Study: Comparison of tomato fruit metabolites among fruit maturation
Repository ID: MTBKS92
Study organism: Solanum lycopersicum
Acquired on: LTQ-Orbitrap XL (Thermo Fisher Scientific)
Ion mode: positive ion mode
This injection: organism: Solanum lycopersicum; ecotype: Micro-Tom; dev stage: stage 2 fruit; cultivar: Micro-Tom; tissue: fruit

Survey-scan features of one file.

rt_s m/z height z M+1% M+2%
1148 468.270 1.2e5 2 58 -
1148 325.113 9.4e4 - - -
1148 432.347 7.5e4 - - -
1148 432.698 6.2e4 2 29 -
1148 125.986 5.2e4 - - -
1148 180.087 5.0e4 - - -
1148 167.013 4.8e4 - - -
1148 102.056 3.8e4 - - -
1150 594.400 2.1e5 1 36 -
1150 435.128 9.4e4 1 25 -
1150 122.096 4.9e4 - - -
1150 273.076 3.9e4 - - -
1150 659.325 3.8e4 2 77 -
1152 238.071 2.5e5 - - -
1152 598.249 1.2e5 1 32 -
1152 360.108 4.5e4 - - -
1152 610.395 3.9e4 - - -
1156 149.646 8.8e4 - - -
1159 660.250 1.3e5 1 34 -
1159 238.191 1.1e5 1 12 -
1159 643.312 4.5e4 2 71 -
1159 812.443 3.8e4 - - -
1161 428.249 5.7e4 - - -
1163 343.102 1.4e5 1 19 -
1163 998.350 7.2e4 1 58 -
1163 209.117 5.9e4 - - -
1163 325.092 5.1e4 - - -
1163 551.212 4.8e4 1 32 -
1166 503.191 2.3e5 1 31 -
1166 595.186 5.5e4 - - -
1166 1028.361 5.5e4 1 53 -
1166 617.148 4.6e4 1 40 -
1166 595.141 4.2e4 - - -
1166 639.130 4.0e4 - - -
1168 449.108 2.6e5 1 22 -
1168 325.143 4.2e4 - - -
1169 571.291 1.0e5 2 51 -
1169 668.400 9.7e4 1 37 -
1172 690.260 4.4e4 - - -
1172 302.232 4.1e4 - - -
1174 1050.548 2.6e5 1 59 21
1174 432.347 1.0e5 1 31 -
1174 548.307 7.4e4 2 55 -
1176 976.511 2.0e5 1 49 -
1176 1432.660 6.6e4 1 71 34
1178 459.186 1.2e5 1 18 -
1178 492.244 3.8e4 - - -
1180 542.288 2.6e5 2 55 -
1180 610.395 2.4e5 1 37 -
1180 1066.543 1.6e5 1 61 18
1180 436.856 6.1e4 3 64 -
1180 677.783 5.8e4 2 75 -
1180 487.166 5.2e4 - - -
1180 488.759 3.9e4 - - -
1180 476.213 3.9e4 - - -
1182 325.113 2.8e5 1 13 -
1182 554.780 1.3e5 2 68 -
1182 662.262 1.0e5 2 84 -
1182 657.789 1.0e5 2 57 -
1182 635.807 8.9e4 2 74 -
1182 646.798 5.4e4 2 79 -
1182 619.208 5.4e4 - - -
1182 569.786 4.6e4 2 52 -
1182 670.788 4.3e4 - - -
1182 442.180 4.2e4 3 63 -
1182 448.342 3.9e4 - - -
1186 551.294 5.7e4 2 68 -
1187 517.134 3.0e5 1 24 -
1187 840.422 8.5e4 1 36 -
1189 724.339 2.2e5 2 68 -
1189 450.306 9.5e4 1 22 -
1189 465.139 3.9e4 - - -
1191 974.496 6.8e4 1 51 -
1191 665.282 6.3e4 - - -
1193 625.176 9.8e4 1 32 -
1195 643.312 2.9e5 2 69 -
1195 712.281 1.6e5 1 42 -
1195 812.443 1.4e5 1 42 -
1195 507.150 7.0e4 - - -
1195 274.092 6.3e4 - - -
1195 388.175 6.0e4 - - -
1195 524.176 4.2e4 - - -
1197 679.297 1.6e5 1 38 -
1197 256.082 1.2e5 - - -
1197 740.352 9.1e4 2 86 -
1197 857.345 6.3e4 1 42 -
1197 806.373 4.6e4 2 90 -
1199 525.285 8.7e4 2 52 -
1199 1050.548 6.8e4 1 55 -
1199 520.239 6.3e4 1 26 -
1199 225.112 4.5e4 - - -
1199 700.271 4.3e4 1 38 -
1199 576.389 4.3e4 1 55 -
1201 404.191 1.3e5 1 22 -
1201 581.186 6.9e4 1 28 -
1201 387.165 5.7e4 - - -
1201 432.347 5.2e4 1 28 -
1201 658.318 4.6e4 2 61 -
1201 570.301 4.0e4 - - -
1203 556.286 2.1e5 2 57 -
1203 695.292 2.0e5 1 36 -
1203 677.282 7.6e4 1 41 -
1203 653.325 4.6e4 2 70 -
1203 1094.538 4.3e4 1 76 -
1206 1118.723 1.8e5 - - -
1206 235.186 4.2e4 - - -
1206 898.479 4.0e4 1 45 -
1206 235.185 3.9e4 - - -
1208 540.612 4.2e4 - - -
1208 146.165 3.7e4 - - -
1210 296.270 2.4e5 1 15 -
1210 1048.532 4.4e4 - - -
1212 668.331 6.7e4 2 65 -
1212 235.177 6.6e4 - - -
1212 472.175 5.2e4 - - -
1212 626.279 3.9e4 - - -
1214 811.418 2.4e5 - - -
1216 743.289 2.7e5 2 110 -
1216 108.502 2.5e5 - - -
1216 282.218 2.4e5 1 17 -
1216 758.810 2.1e5 2 70 -
1216 716.833 2.1e5 2 60 -
1216 738.815 1.9e5 2 89 -
1216 727.824 1.6e5 2 70 -
1216 108.613 1.2e5 - - -
1216 496.198 1.1e5 3 82 -
1216 562.286 1.0e5 - - -
1216 766.796 8.6e4 2 70 -
1216 748.819 7.8e4 - - -
1216 973.414 6.0e4 - - -
1216 1020.970 3.9e4 2 161 -
1217 635.807 2.4e5 2 56 -
1217 490.873 1.6e5 3 59 -
1217 1433.161 1.4e5 1 51 -
1217 619.208 1.3e5 1 26 -
1217 513.197 1.3e5 1 29 -
1217 751.814 1.1e5 2 62 -
1217 728.813 8.9e4 - - -
1217 485.548 8.2e4 3 71 -
1217 259.081 7.7e4 - - -
1217 732.336 5.6e4 2 87 -
1217 750.821 5.2e4 2 106 -
1217 735.811 5.0e4 2 91 -
1217 901.423 4.9e4 - - -
1217 955.777 4.3e4 - - -
1217 159.185 4.1e4 - - -
1219 1350.626 1.6e5 2 152 -
1219 661.757 1.5e5 2 64 -
1219 656.781 1.1e5 2 65 -
1219 436.184 9.3e4 3 48 -
1219 907.099 7.8e4 3 89 -
1219 974.496 7.0e4 1 45 -
1219 1106.538 7.0e4 1 53 -
1219 725.376 6.6e4 2 76 -
1219 487.751 6.0e4 2 55 -
1219 241.071 5.5e4 - - -
1219 725.310 5.5e4 - - -
1219 725.325 5.4e4 - - -
1221 553.773 2.0e5 2 60 -
1221 1269.093 1.6e5 1 95 45
1221 554.781 1.4e5 2 71 -
1221 634.799 1.3e5 2 62 -
1221 676.775 1.1e5 2 53 -
1221 661.254 1.1e5 - - -
1221 645.790 9.1e4 2 53 -
1221 534.292 7.5e4 2 56 -
1221 441.508 6.1e4 3 55 -
1221 568.778 5.0e4 2 52 -
1221 472.746 4.8e4 - - -
1221 198.914 4.2e4 - - -
1221 140.955 4.0e4 - - -
1221 669.780 3.9e4 2 59 -
1223 652.318 1.3e5 2 63 -
1227 533.283 3.4e5 2 59 -
1227 388.175 9.5e4 - - -
1227 1048.532 9.1e4 1 50 -
1227 430.332 7.8e4 - - -
1227 564.297 6.2e4 - - -
1229 1300.618 3.4e5 1 63 30
1229 650.812 8.1e4 2 58 -
1229 672.794 7.3e4 2 59 -
1229 677.268 6.5e4 2 107 -
1229 692.788 5.8e4 2 54 -
1229 830.454 5.3e4 1 45 -
1229 567.255 4.1e4 - - -
1229 550.228 3.8e4 - - -
1231 568.239 1.4e5 1 31 -
1231 685.197 7.0e4 - - -
1231 446.859 5.0e4 - - -
1232 549.296 1.5e5 2 44 -
1232 994.522 9.2e4 1 59 -
1232 209.117 6.4e4 - - -
1232 496.239 6.4e4 - - -
1232 1080.559 4.7e4 1 73 -
1232 731.329 4.5e4 2 75 -
1234 918.506 2.0e5 1 44 -
1234 626.244 1.6e5 1 37 -
1234 468.270 6.3e4 - - -
1234 609.218 6.1e4 - - -
1236 457.207 1.0e5 - - -
1236 671.268 6.7e4 - - -
1238 670.416 3.4e5 1 37 -
1239 1288.617 2.8e5 1 67 26
1239 678.285 2.5e5 - - -
1239 854.081 8.6e4 - - -
1239 670.296 8.3e4 - - -
1239 307.990 4.9e4 - - -
1240 865.713 3.1e5 - - -
1240 570.287 2.7e5 - - -
1240 1270.657 1.9e5 1 101 -
1240 645.795 1.3e5 - - -
1240 862.063 9.7e4 3 81 -
1240 686.271 8.3e4 1 41 -
1240 198.918 8.1e4 - - -
1240 875.725 7.6e4 - - -
1240 260.222 7.1e4 - - -
1240 198.915 6.9e4 - - -
1240 577.624 6.9e4 - - -
1240 456.971 6.5e4 - - -
1240 701.828 6.2e4 - - -
1240 1276.948 6.1e4 - - -
1240 189.713 5.8e4 - - -
1240 577.636 5.8e4 - - -
1240 658.037 5.3e4 - - -
1240 1197.577 5.3e4 - - -
1240 457.130 5.2e4 - - -
1240 189.778 5.0e4 - - -
1242 1270.555 3.0e5 - - -
1242 868.730 2.1e5 3 150 -
1242 645.545 2.0e5 - - -
1242 577.457 7.1e4 - - -
1242 141.513 7.1e4 - - -
1242 641.550 6.9e4 - - -
1242 577.558 6.6e4 - - -
1242 652.428 6.4e4 - - -
1242 854.418 5.1e4 - - -
1242 644.393 5.0e4 - - -
1243 472.342 3.1e5 1 25 -
1243 1189.580 3.1e5 2 132 -
1243 241.071 2.6e5 - - -
1243 644.342 2.1e5 2 54 -
1243 644.292 2.0e5 2 50 -
1243 866.048 1.9e5 - - -
1243 554.767 1.6e5 - - -
1243 1271.530 1.5e5 - - -
1243 1271.363 1.1e5 3 131 -
1243 123.173 1.0e5 - - -
1243 815.417 8.8e4 - - -
1243 1270.850 8.7e4 3 158 -
1243 474.182 8.4e4 - - -
1243 1270.391 7.1e4 3 148 -
1243 962.008 7.1e4 - - -
1243 198.931 6.9e4 - - -
1243 198.159 6.8e4 - - -
1243 864.382 5.7e4 - - -
1243 679.287 4.9e4 - - -
1243 479.432 4.5e4 - - -
1243 1042.532 4.1e4 - - -
1243 198.940 4.1e4 - - -
1245 677.783 3.4e5 - - -
1245 853.082 3.2e5 - - -
1245 654.785 3.0e5 2 58 -
1245 1138.564 2.4e5 1 52 20
1245 670.788 2.3e5 - - -
1245 115.039 1.8e5 - - -
1245 327.404 1.8e5 - - -
1245 189.739 1.6e5 - - -
1245 317.653 1.6e5 - - -
1245 189.735 1.6e5 - - -
1245 577.711 1.4e5 - - -
1245 203.615 1.3e5 - - -
1245 574.374 1.2e5 - - -
1245 317.903 1.1e5 - - -
1245 856.396 1.1e5 - - -
1245 577.727 1.1e5 - - -
1245 472.244 1.0e5 - - -
1245 198.925 1.0e5 - - -
1245 570.789 1.0e5 - - -
1245 198.920 9.7e4 - - -
1245 355.160 9.7e4 - - -
1245 328.008 9.7e4 - - -
1245 198.928 9.6e4 - - -
1245 577.596 9.4e4 - - -
1245 189.727 9.2e4 - - -
1245 198.934 9.0e4 - - -
1245 577.612 9.0e4 - - -
1245 133.050 8.9e4 - - -
1245 657.328 8.4e4 2 48 -
1245 647.801 8.2e4 - - -
1245 326.011 8.0e4 - - -
1245 189.758 7.9e4 - - -
1245 189.719 7.9e4 - - -
1245 577.578 7.2e4 - - -
1245 189.710 7.1e4 - - -
1245 189.753 6.9e4 - - -
1245 317.778 6.9e4 - - -
1245 667.792 6.9e4 2 64 -
1245 189.707 6.8e4 - - -
1245 198.153 6.5e4 - - -
1245 189.764 6.4e4 - - -
1245 189.773 6.3e4 - - -
1245 327.412 6.3e4 - - -
1245 189.767 6.0e4 - - -
1245 189.702 5.9e4 - - -
1245 189.699 5.9e4 - - -
1245 189.770 5.6e4 - - -
1245 189.784 5.5e4 - - -
1245 198.937 5.5e4 - - -
1245 189.761 5.4e4 - - -
1245 203.866 5.4e4 - - -
1245 1277.285 5.3e4 - - -
1245 198.907 5.0e4 - - -
1245 621.213 5.0e4 - - -
1245 189.781 4.9e4 - - -
1245 189.689 4.4e4 - - -
1245 644.243 4.3e4 2 82 -
1245 189.790 4.2e4 - - -
1245 189.686 4.0e4 - - -
1245 189.792 3.8e4 - - -
1245 189.692 3.8e4 - - -
1246 645.295 1.4e5 - - -
1246 442.848 1.2e5 - - -
1246 644.275 1.1e5 2 57 -
1246 577.175 1.0e5 - - -
1246 866.382 9.8e4 - - -
1246 1271.725 7.9e4 - - -
1246 577.218 7.6e4 - - -
1246 1271.866 7.2e4 - - -
1246 793.389 5.7e4 3 193 -
1246 936.517 5.5e4 - - -
1246 198.943 5.4e4 - - -
1246 755.428 4.3e4 - - -
1247 1271.278 1.3e5 - - -
1247 814.532 1.0e5 - - -
1247 295.108 7.3e4 - - -
1247 577.532 7.2e4 - - -
1247 646.046 7.0e4 - - -
1247 309.004 6.5e4 - - -
1247 307.991 5.0e4 - - -
1247 277.092 4.6e4 - - -
1249 576.389 3.6e5 1 60 -
1249 646.798 3.4e5 2 61 -
1249 442.180 2.6e5 3 77 -
1249 658.291 2.5e5 2 49 -
1249 853.417 2.4e5 3 81 -
1249 865.044 2.3e5 3 191 -
1249 814.489 2.1e5 1 55 -
1249 685.769 1.6e5 1 46 -
1249 620.211 1.5e5 - - -
1249 289.092 9.9e4 - - -
1249 223.060 7.7e4 - - -
1249 577.360 7.7e4 - - -
1249 959.698 7.6e4 - - -
1249 966.936 7.5e4 - - -
1249 577.149 6.8e4 3 100 -
1249 939.944 6.5e4 2 85 -
1249 421.134 6.2e4 - - -
1249 577.372 6.2e4 - - -
1249 311.001 6.1e4 - - -
1249 309.986 5.8e4 - - -
1249 346.955 5.4e4 - - -
1249 592.350 5.3e4 - - -
1249 103.095 5.1e4 - - -
1249 641.299 4.2e4 - - -
1249 430.331 4.0e4 - - -
1249 458.133 3.8e4 - - -
1250 592.385 2.5e5 1 37 -
1250 435.128 1.8e5 1 28 -
1250 327.394 1.6e5 - - -
1250 459.159 1.5e5 - - -
1250 431.530 1.4e5 3 91 -
1250 678.786 1.3e5 - - -
1250 198.923 1.3e5 - - -
1250 852.868 1.3e5 2 81 -
1250 641.801 1.1e5 - - -
1250 525.286 1.1e5 - - -
1250 414.336 1.1e5 - - -
1250 189.733 1.1e5 - - -
1250 161.080 1.0e5 - - -
1250 189.747 9.5e4 - - -
1250 189.721 9.2e4 - - -
1250 526.294 9.1e4 2 39 -
1250 189.744 9.1e4 - - -
1250 637.311 8.4e4 - - -
1250 189.730 8.3e4 - - -
1250 189.716 7.8e4 - - -
1250 189.755 7.7e4 - - -
1250 189.724 7.4e4 - - -
1250 754.423 7.2e4 - - -
1250 189.750 7.1e4 - - -
1250 774.054 6.9e4 3 77 -
1250 860.390 6.6e4 - - -
1250 161.206 6.3e4 - - -
1250 680.031 6.3e4 - - -
1250 814.377 6.2e4 - - -
1250 416.352 6.1e4 - - -
1250 457.142 5.8e4 - - -
1250 524.278 5.7e4 - - -
1250 555.268 5.7e4 - - -
1250 814.362 5.5e4 - - -
